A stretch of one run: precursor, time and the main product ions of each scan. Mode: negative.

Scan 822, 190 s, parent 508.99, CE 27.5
strong (>30%): 241.88 244.01
medium (5-30%): 224.89 226.96 242.99 245.04
weak (<5%): 225.88 228.08 265.04 338.79 340.05 490.18 492.13

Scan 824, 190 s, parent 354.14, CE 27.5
strong (>30%): 326.06
medium (5-30%): 223.07 327.11
weak (<5%): 281.04 282.02 309.08 310.09 311.22 321.00 336.40

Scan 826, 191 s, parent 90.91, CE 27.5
strong (>30%): 90.96
medium (5-30%): 59.03 70.96
weak (<5%): 88.95

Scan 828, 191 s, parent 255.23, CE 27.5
strong (>30%): 211.02 236.43 238.41 255.25
medium (5-30%): 84.94 110.92 127.91 130.93 168.26 180.96 182.22 183.30 183.93 185.97 193.13 194.12 199.99 209.31 210.13 212.19 212.95 222.22 225.12 225.75 227.14 237.26 239.81
weak (<5%): 139.16 169.12 175.29 178.83 196.14 200.87 218.99 222.92

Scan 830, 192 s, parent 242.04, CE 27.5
strong (>30%): 224.89
medium (5-30%): 225.89
weak (<5%): 197.09 198.01 223.00

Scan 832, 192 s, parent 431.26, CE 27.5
strong (>30%): 319.15 349.11 351.18
medium (5-30%): 273.10 275.25 305.15 320.18 350.25 352.14 386.16 412.13 413.20
weak (<5%): 165.01 222.15 241.21 243.24 244.02 276.28 286.94 294.87 301.26 303.32 306.32 317.19 334.29 344.28 369.11 387.00 387.98 396.20 399.31 401.33 408.13 409.69 414.13 416.61

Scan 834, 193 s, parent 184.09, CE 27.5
strong (>30%): 139.02 165.03 166.07
medium (5-30%): 68.98 85.28 89.04 96.99 97.95 101.11 113.06 115.01 123.21 125.10 139.97 140.92 153.05 154.97 167.11
weak (<5%): 56.93 87.79 93.19 102.07 108.86 110.91 118.98 120.88 126.02 127.00 132.95 134.84 142.12 143.14 145.14 151.06 152.07 154.05

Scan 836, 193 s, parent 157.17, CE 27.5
strong (>30%): 157.07
medium (5-30%): 112.95 138.90
weak (<5%): 98.95 100.86 110.95 112.02 127.17 128.08

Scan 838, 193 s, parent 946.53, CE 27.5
strong (>30%): 916.41 917.50 928.53
medium (5-30%): 482.26 483.23 898.36 929.45
weak (<5%): 597.45 700.96 829.55 830.58 834.82 899.45 900.39 902.28 903.30 910.62 914.00 914.76 922.65 923.73 926.80

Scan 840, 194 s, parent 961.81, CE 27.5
strong (>30%): 678.08 939.42 940.05 940.79
medium (5-30%): 677.13 820.58 855.81 868.43 877.54 882.18 903.83 904.56 918.13 930.82 931.66 942.93 943.97 945.78
weak (<5%): 354.02 591.95 605.47 621.58 687.39 720.62 741.61 746.35 803.43 839.32 840.34 850.21 851.14 852.19 863.48 878.33 905.31 944.75

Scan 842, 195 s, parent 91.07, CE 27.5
strong (>30%): 90.89
medium (5-30%): 70.92
weak (<5%): 58.94 89.07

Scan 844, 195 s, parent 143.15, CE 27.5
strong (>30%): 143.06
medium (5-30%): 99.00 124.97
weak (<5%): 96.99 97.97 113.11 114.88

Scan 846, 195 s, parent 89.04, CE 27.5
strong (>30%): 88.92
weak (<5%): 58.96

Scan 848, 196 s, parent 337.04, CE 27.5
strong (>30%): 293.06
medium (5-30%): 294.07

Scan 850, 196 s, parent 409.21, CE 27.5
strong (>30%): 329.29
medium (5-30%): 330.28 391.01
weak (<5%): 189.91 224.00 254.09 269.33 299.28 308.43 311.41 335.10 341.49 350.02 365.10 366.50 371.30 378.11 382.22 386.81 390.09 392.04 404.14 409.18

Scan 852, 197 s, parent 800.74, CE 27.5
strong (>30%): 690.10
weak (<5%): 667.91 778.64

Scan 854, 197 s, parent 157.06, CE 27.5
strong (>30%): 157.14
medium (5-30%): 113.05
weak (<5%): 87.03 111.00 111.88 113.99 116.02 128.01 138.17 138.89

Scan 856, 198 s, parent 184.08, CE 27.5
strong (>30%): 89.02 138.98 165.12
medium (5-30%): 68.89 100.98 108.96 110.98 122.28 136.99 140.01 141.08 153.04 166.03
weak (<5%): 57.22 65.89 86.87 88.40 92.92 97.03 106.79 113.03 115.17 121.04 122.97 125.12 127.24 145.02 145.86 155.03 167.50 184.00

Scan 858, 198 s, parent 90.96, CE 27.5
strong (>30%): 90.99
medium (5-30%): 58.99 70.98
weak (<5%): 88.98

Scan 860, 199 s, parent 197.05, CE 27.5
strong (>30%): 124.91
medium (5-30%): 152.94 154.03 165.01 181.00
weak (<5%): 126.03 169.05 178.19 179.05

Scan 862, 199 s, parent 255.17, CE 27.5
strong (>30%): 211.11
medium (5-30%): 73.98 130.88 180.22 191.98 211.99 222.17 226.00 227.05 236.13 236.99 255.16
weak (<5%): 87.15 88.95 114.02 132.15 141.99 149.79 153.98 160.89 176.11 177.01 181.04 190.15 192.96 194.24 197.11 207.98 209.13 210.10 224.91 235.08 238.00 240.05

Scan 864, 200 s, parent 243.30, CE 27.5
strong (>30%): 181.14 199.03 200.02 225.11
medium (5-30%): 74.06 131.06 182.46 183.16 201.12 223.13 226.12 226.88
weak (<5%): 81.17 86.23 87.07 125.16 126.97 142.06 168.10 169.08 170.89 197.92 210.99 212.89 215.03 216.08 224.19

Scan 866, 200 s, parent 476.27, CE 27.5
strong (>30%): 281.07
medium (5-30%): 282.13
weak (<5%): 194.13 458.09

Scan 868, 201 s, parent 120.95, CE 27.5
strong (>30%): 120.93
weak (<5%): 76.86

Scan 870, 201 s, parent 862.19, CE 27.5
strong (>30%): 763.43 772.59 831.19 844.01 853.08
medium (5-30%): 704.46 715.17 723.47 731.94 733.75 750.54 754.50 758.89 764.49 773.36 794.10 803.07 812.31 819.12 831.86 840.03 841.68 844.93 852.22
weak (<5%): 394.37 724.38 741.62 751.60 774.19 779.19 829.39 830.03 832.46 835.05 840.80 842.87

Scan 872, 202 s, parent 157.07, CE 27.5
strong (>30%): 157.02
medium (5-30%): 113.10 139.00
weak (<5%): 71.11 96.95 114.87 116.94 124.94 127.07 140.86

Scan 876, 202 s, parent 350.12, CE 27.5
strong (>30%): 263.07
medium (5-30%): 211.07 245.18
weak (<5%): 304.81 331.03 332.13

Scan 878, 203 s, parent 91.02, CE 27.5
strong (>30%): 90.94
medium (5-30%): 58.93 70.91
weak (<5%): 89.09

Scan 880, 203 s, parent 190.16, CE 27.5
strong (>30%): 146.93 189.94
medium (5-30%): 147.88 174.99
weak (<5%): 145.07 162.08 163.00 171.03 176.05

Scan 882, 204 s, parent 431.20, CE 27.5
strong (>30%): 305.11 319.06 349.07 351.24
medium (5-30%): 241.08 243.01 273.01 275.19 287.05 290.21 306.17 317.25 320.26 350.22 352.23 355.31 386.20 387.16 412.28
weak (<5%): 165.08 244.21 274.39 285.12 291.29 303.00 318.15 329.10 333.67 334.37 356.32 368.37 369.13 388.18 413.16 414.29 416.02

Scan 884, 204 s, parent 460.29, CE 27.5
strong (>30%): 281.04
medium (5-30%): 282.10
weak (<5%): 137.07 441.27 442.26

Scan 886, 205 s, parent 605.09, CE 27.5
strong (>30%): 414.24
medium (5-30%): 412.07
weak (<5%): 351.16 353.28 395.08 397.22 588.17

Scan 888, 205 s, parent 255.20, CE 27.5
strong (>30%): 153.85 193.16 237.12
medium (5-30%): 74.06 194.01 210.12 211.17 238.11 255.32
weak (<5%): 97.04 103.05 124.05 155.27 156.59 167.03 168.04 169.03 173.99 182.10 183.49 189.59 195.88 197.14 212.18 225.85 227.52 235.99 239.34 239.95

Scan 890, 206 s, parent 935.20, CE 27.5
strong (>30%): 539.19 619.22 637.28 638.30 917.57
medium (5-30%): 540.26 541.35 557.35 620.41 639.34 814.83 857.78 866.49 874.55 889.84 891.89 904.59 905.84 911.21 912.03 915.85 916.92 918.57 919.86 925.88 926.49
weak (<5%): 655.26 818.83 823.28 863.12 875.93 900.83 912.93 913.94 920.58 925.28

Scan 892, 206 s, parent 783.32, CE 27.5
strong (>30%): 774.01 774.70
medium (5-30%): 648.42 719.31 765.08 765.85
weak (<5%): 375.07 549.29 641.16 641.86 649.51 671.08 672.17 672.86 690.64 709.12 714.82 720.44 721.60 736.83 738.00 745.86 760.23 775.48

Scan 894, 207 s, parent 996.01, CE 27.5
strong (>30%): 965.06 966.19 972.17 978.21 980.90
medium (5-30%): 946.23 950.81 951.61 956.02 957.17 963.01 964.29 973.20 973.94 974.81 977.23 979.18
weak (<5%): 554.47 775.02 782.04 812.25 817.86 846.44 887.53 908.36 913.47 926.41 938.64 942.24 947.03 948.08 967.06 969.05 975.59 981.69 986.54

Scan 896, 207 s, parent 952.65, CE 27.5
strong (>30%): 922.21 928.18 929.12 937.09
medium (5-30%): 907.16 908.13 913.10 913.91 918.99 919.65 923.07 933.89 934.65 937.99
weak (<5%): 844.42 853.21 854.23 872.73 878.80 884.84 888.41 892.31 898.17 899.11 903.89 904.84 914.58 920.57

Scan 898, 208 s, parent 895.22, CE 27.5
strong (>30%): 865.21 870.88 871.58 879.91 880.58
medium (5-30%): 782.96 783.61 835.12 850.23 851.07 856.12 856.99 862.26 866.04 876.93 877.56
weak (<5%): 784.54 787.52 795.79 796.71 815.91 821.63 841.09 841.78 847.28 863.12

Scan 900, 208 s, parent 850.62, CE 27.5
strong (>30%): 739.66
medium (5-30%): 740.51
weak (<5%): 627.30

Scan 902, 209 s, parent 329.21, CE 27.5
strong (>30%): 271.18 311.22
medium (5-30%): 136.95 272.22 312.24
weak (<5%): 253.25 267.17 284.55 285.26 293.43

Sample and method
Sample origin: Rattus norvegicus
Instrument: Thermo Q Exactive Orbitrap
Study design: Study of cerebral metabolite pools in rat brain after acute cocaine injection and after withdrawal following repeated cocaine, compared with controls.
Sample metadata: method: negative mode, reversed phase C18-PFP; material: brain tissue; chromatography: Reversed phase; ACE Excel 2 C18-PFP (100 x 2.1mm, 2um)
Dataset: Cocaine administration and withdrawal
Accession: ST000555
